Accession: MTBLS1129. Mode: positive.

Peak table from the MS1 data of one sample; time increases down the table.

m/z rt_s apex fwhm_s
820.902 153 6.8e3 2
130.159 153 5.1e3 3
588.778 153 5.1e3 2
588.523 153 4.7e3 2
365.156 153 1.2e4 2
218.977 153 4.3e3 6
653.323 154 1.8e4 2
346.139 154 8.4e3 2
255.945 154 1.5e4 49
547.758 154 6.9e3 2
603.307 154 4.3e3 2
231.098 154 4.2e3 2
532.653 155 4.1e3 1
154.005 155 3.8e3 114
526.046 155 2.4e4 2
358.200 155 1.4e4 2
526.795 155 7.1e3 2
372.219 155 6.6e3 3
450.762 155 6.2e3 2
421.239 155 5.9e3 2
701.054 155 5.9e3 3
463.908 155 4.6e3 2
401.239 155 3.7e3 2
526.299 155 2.4e4 3
472.288 155 8.3e3 3
326.207 155 4.6e3 6
583.277 156 1.2e4 2
629.321 156 6.3e3 2
578.796 156 5.9e3 4
719.071 156 4.6e3 3
460.240 156 4.2e3 2
401.835 156 4.1e3 2
246.170 156 8.3e3 2
363.163 156 7.0e3 2
661.342 156 5.9e3 3
627.833 156 5.7e3 3
660.920 156 2.5e4 2
770.568 156 2.2e4 2
452.730 156 1.6e4 3
771.066 156 1.6e4 2
661.205 156 1.0e4 3
578.180 156 9.4e3 2
660.488 156 9.1e3 2
578.556 156 8.8e3 2
572.299 156 5.8e3 2
792.408 156 5.3e3 2
924.483 156 5.0e3 2
925.076 156 4.5e3 2
538.285 156 4.4e3 2
621.824 156 4.1e3 3
753.397 156 3.8e3 2
660.775 156 2.8e4 2
827.921 156 2.6e4 2
770.732 156 2.5e4 2
710.363 156 2.5e4 3
828.421 156 2.4e4 2
660.629 156 2.2e4 2
661.059 156 1.8e4 2
621.319 156 1.7e4 2
710.505 156 1.4e4 2
621.449 156 1.4e4 2
578.303 156 1.3e4 2
621.572 156 1.3e4 2
578.430 156 1.2e4 2
827.757 156 1.1e4 2
993.502 156 1.0e4 2
993.701 156 1.0e4 2
679.216 156 9.0e3 2
661.349 156 8.5e3 3
679.066 156 8.5e3 2
670.920 156 8.0e3 2
770.406 156 7.7e3 2
993.299 156 7.7e3 2
792.076 156 7.6e3 2
924.675 156 7.5e3 2
834.414 156 7.4e3 2
670.785 156 7.1e3 1
678.927 156 6.9e3 3
715.498 156 6.9e3 2
671.066 156 6.9e3 2
993.900 156 6.7e3 2
924.874 156 6.4e3 2
642.623 156 6.2e3 2
834.249 156 6.2e3 2
679.353 156 6.2e3 2
715.354 156 6.1e3 2
782.568 156 5.8e3 2
671.206 156 5.4e3 2
791.905 156 5.0e3 3
777.057 156 4.8e3 2
679.493 156 4.2e3 2
782.912 156 4.0e3 1
578.056 156 3.9e3 2
314.805 156 3.9e3 3
715.791 156 3.8e3 2
671.781 157 2.0e4 2
709.649 157 1.6e4 2
460.836 157 1.4e4 2
621.195 157 1.3e4 2
663.789 157 9.6e3 2
442.864 157 9.6e3 2
749.392 157 8.8e3 2
653.065 157 8.6e3 2
642.483 157 7.2e3 3
336.394 157 7.1e3 2
749.563 157 6.7e3 2
435.538 157 6.5e3 2
642.336 157 6.2e3 3
670.932 157 6.2e3 2
690.749 157 5.9e3 2
621.073 157 5.8e3 2
642.766 157 5.2e3 2
207.148 157 4.7e3 2
749.723 157 4.4e3 2
455.513 157 4.3e3 2
562.421 157 4.1e3 2
473.484 157 3.9e3 2
562.294 157 3.8e3 2
395.194 157 5.8e3 2
336.644 157 4.8e3 2
767.400 157 4.7e3 2
403.894 157 4.4e3 2
671.356 157 4.3e3 2
392.188 157 2.5e4 2
261.795 157 1.1e4 2
384.204 157 1.1e4 2
538.291 157 5.0e3 2
188.075 157 4.9e3 2
599.354 157 4.9e3 2
177.138 157 4.4e3 5
403.177 157 4.2e3 2
256.119 157 3.8e3 1
373.214 158 1.7e4 2
383.895 158 7.2e3 2
574.490 158 6.3e3 2
575.340 158 4.6e3 2
188.071 158 4.0e3 3
456.847 158 8.8e3 2
456.649 158 6.9e3 2
574.696 158 5.3e3 2
457.048 158 5.1e3 2
570.553 158 4.0e3 2
574.297 158 4.0e3 3
733.848 158 7.6e3 2
502.217 158 5.7e3 2
231.907 158 5.5e3 8
343.234 158 5.0e3 2
366.902 159 6.2e3 2
190.088 159 5.4e3 2
494.774 159 4.5e3 4
350.111 159 4.3e3 2
458.256 159 6.6e3 3
440.249 159 5.5e3 3
218.974 159 4.2e3 9
594.310 160 8.0e3 2
409.183 160 7.9e3 2
495.261 160 5.8e3 2
742.132 160 5.5e3 2
346.199 160 4.8e3 3
593.906 160 1.4e4 2
594.108 160 1.1e4 2
519.766 160 1.1e4 2
593.706 160 9.4e3 2
362.242 160 3.9e3 2
494.268 160 6.6e3 3
257.975 160 5.4e3 3
599.386 160 5.2e3 2
638.305 160 3.9e3 2
687.321 161 7.5e3 2
699.348 161 6.9e3 2
699.106 161 4.7e3 2
494.017 161 5.5e3 3
499.775 161 5.2e3 3
417.700 161 1.0e4 2
605.309 161 9.6e3 2
377.145 161 7.6e3 2
663.680 161 5.5e3 2
616.303 161 4.7e3 3
399.127 161 4.3e3 2
336.194 161 4.2e3 2
663.524 161 4.1e3 2
672.351 161 4.0e3 3
328.159 161 3.0e4 2
417.452 161 1.2e4 2
556.264 161 8.4e3 2
814.917 161 7.7e3 2
215.125 161 7.6e3 3
639.339 161 7.4e3 2
306.144 161 7.3e3 2
450.503 161 5.7e3 3
450.250 161 5.5e3 2
627.288 161 5.2e3 2
409.214 161 4.4e3 2
537.616 161 4.3e3 2
298.155 161 3.9e3 2
375.233 161 3.7e3 2
309.184 161 3.7e3 2
407.187 162 5.2e3 2
219.444 162 4.0e3 2
777.630 162 2.5e4 2
